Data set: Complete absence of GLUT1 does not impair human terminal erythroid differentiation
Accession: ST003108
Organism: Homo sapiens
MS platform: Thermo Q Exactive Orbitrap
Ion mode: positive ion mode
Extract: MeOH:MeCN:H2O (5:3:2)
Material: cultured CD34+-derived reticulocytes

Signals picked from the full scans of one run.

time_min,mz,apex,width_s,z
4.29,150.0444,1.2e4,3,-
4.30,281.9457,2.9e4,20,-
4.30,234.9331,1.6e4,11,-
4.30,526.9535,1.4e4,5,-
4.30,110.0604,1.1e4,3,-
4.31,69.4959,2.5e4,2,-
4.31,351.4362,1.8e4,7,-
4.31,435.9488,1.6e4,27,-
4.31,191.9346,1.2e4,2,-
4.31,261.9947,1.3e4,6,-
4.32,108.9142,1.7e4,19,-
4.33,70.5151,1.9e4,6,-
4.33,69.4960,1.5e4,3,-
4.34,238.9274,1.1e4,14,-
4.35,78.9997,8.8e4,2,-
4.35,212.9569,1.6e4,5,-
4.35,215.9116,1.6e4,25,-
4.35,127.4722,1.3e4,4,-
4.35,611.1838,1.2e4,3,-
4.35,192.9794,1.2e4,29,-
4.36,684.2018,1.1e4,6,-
4.36,97.9919,1.1e4,6,-
4.36,78.5012,4.6e4,5,-
4.36,234.9472,2.2e4,28,-
4.37,149.9528,1.5e4,14,-
4.37,188.9784,1.1e4,6,-
4.39,150.0444,1.1e4,13,-
4.39,135.9274,9.5e3,6,-
4.40,131.9510,1.6e4,31,-
4.40,201.9719,1.2e4,10,-
4.41,759.2212,1.2e4,5,-
4.42,114.9485,9.8e3,14,-
4.42,122.0715,9.8e3,7,-
4.43,70.5151,1.2e4,9,-
4.44,111.0920,1.3e4,11,-
4.44,156.9746,9.2e3,4,-
4.45,703.2132,9.4e3,8,-
4.47,197.0596,9.8e3,7,-
4.47,151.1481,7.9e3,3,-
4.48,394.9221,1.0e4,8,-
4.49,187.9598,9.7e3,4,-
4.49,168.9896,1.2e4,10,-
4.49,526.9534,1.2e4,15,-
4.49,129.1387,1.0e4,6,-
4.50,280.1622,1.1e4,19,-
4.51,217.9596,1.0e4,5,-
4.53,187.9238,9.0e3,5,-
4.54,119.9753,1.2e4,15,-
4.54,324.2167,1.0e4,8,-
4.55,629.1948,9.8e3,10,-
4.56,117.0661,1.0e4,10,-
4.56,269.2109,9.4e3,9,-
4.57,380.2557,1.1e4,8,-
4.57,481.9557,1.1e4,12,-
4.57,135.9263,9.4e3,3,-
4.57,538.1630,8.9e3,7,-
4.57,86.0972,7.8e3,4,-
4.58,91.0580,9.2e3,12,-
4.58,211.1328,8.7e3,4,-
4.58,101.0121,1.2e4,11,-
4.58,348.0701,1.1e4,9,-
4.58,71.0500,9.9e3,6,-
4.60,201.9720,9.9e3,13,-
4.60,197.1536,8.9e3,8,-
4.61,87.5064,3.2e4,6,-
4.61,217.0659,9.4e3,9,-
4.61,151.1481,8.8e3,9,-
4.61,308.0908,8.6e3,5,-
4.61,115.0393,8.3e3,7,-
4.61,131.9681,8.0e3,5,-
4.62,186.0760,1.1e4,27,-
4.64,109.0764,1.0e4,7,-
4.64,173.1173,7.5e3,4,-
4.65,213.1849,1.0e4,3,-
4.65,121.0287,9.1e3,10,-
4.65,130.0171,8.5e3,10,-
4.65,70.9427,7.3e3,7,-
4.66,115.9644,1.6e5,4,-
4.66,88.1128,1.1e4,18,-
4.66,139.0502,8.8e3,9,-
4.66,704.2111,8.1e3,9,-
4.67,111.1173,9.7e3,8,-
4.67,743.1935,9.0e3,7,-
4.67,153.9591,8.3e3,4,-
4.69,137.0596,7.2e3,6,-
4.72,115.9644,1.5e5,3,-
4.72,87.5063,2.7e4,2,-
4.72,269.2108,1.0e4,7,-
4.72,184.9693,7.9e3,10,-
4.72,213.1595,7.6e3,5,-
4.73,135.9255,7.8e3,3,-
4.73,166.9430,7.5e3,4,-
4.73,183.1379,7.4e3,6,-
4.75,97.0099,1.4e4,5,-
4.75,313.2732,1.0e4,9,-
4.75,152.0706,8.3e3,5,-
4.75,122.0604,7.7e3,4,-
4.75,100.0636,7.1e3,5,-
4.76,481.9555,7.7e3,4,-
4.76,113.0349,7.7e3,5,-
4.76,109.0288,7.2e3,4,-
4.77,101.0120,1.1e4,10,-
4.77,308.0908,8.7e3,6,-
4.78,90.0091,3.2e4,10,-
4.78,211.1327,9.0e3,5,-
4.79,91.0281,9.3e3,6,-
4.80,78.5011,1.1e4,16,-
4.81,464.1299,1.1e4,12,-
4.81,97.0098,1.0e4,3,-
4.81,115.0393,9.6e3,9,-
4.81,538.1631,9.0e3,11,-
4.81,435.9485,8.9e3,7,-
4.82,170.9731,9.0e3,4,-
4.82,197.1536,8.2e3,9,-
4.82,187.9238,7.7e3,4,-
4.82,596.1361,7.2e3,6,-
4.83,168.9895,1.1e4,17,-
4.83,193.9890,8.3e3,6,-
4.83,195.1220,8.2e3,11,-
4.83,130.0170,7.6e3,3,-
4.83,110.1049,7.0e3,4,-
4.83,111.1173,8.1e3,4,-
4.84,97.0095,1.0e4,4,-
4.84,121.0287,8.7e3,8,-
4.84,152.0473,8.2e3,12,-
4.84,213.1484,7.8e3,5,-
4.85,113.0350,7.0e3,4,-
4.87,434.1693,9.5e3,5,-
4.87,269.2473,8.3e3,6,-
4.89,79.0550,8.2e3,4,-
4.89,122.0604,7.8e3,3,-
4.89,313.2733,7.4e3,4,-
4.90,308.0906,7.3e3,5,-
4.90,152.0706,7.3e3,4,-
4.90,760.2199,6.8e3,4,-
4.91,90.0090,2.9e4,2,-
4.91,88.9327,6.7e3,5,-
4.91,165.0912,6.6e3,2,-
4.92,195.9120,8.6e3,7,-
4.94,85.0404,8.3e3,3,-
4.95,129.9522,8.8e3,11,-
4.96,184.9693,7.1e3,5,-
4.96,183.1379,7.3e3,2,-
4.97,90.0090,2.7e4,4,-
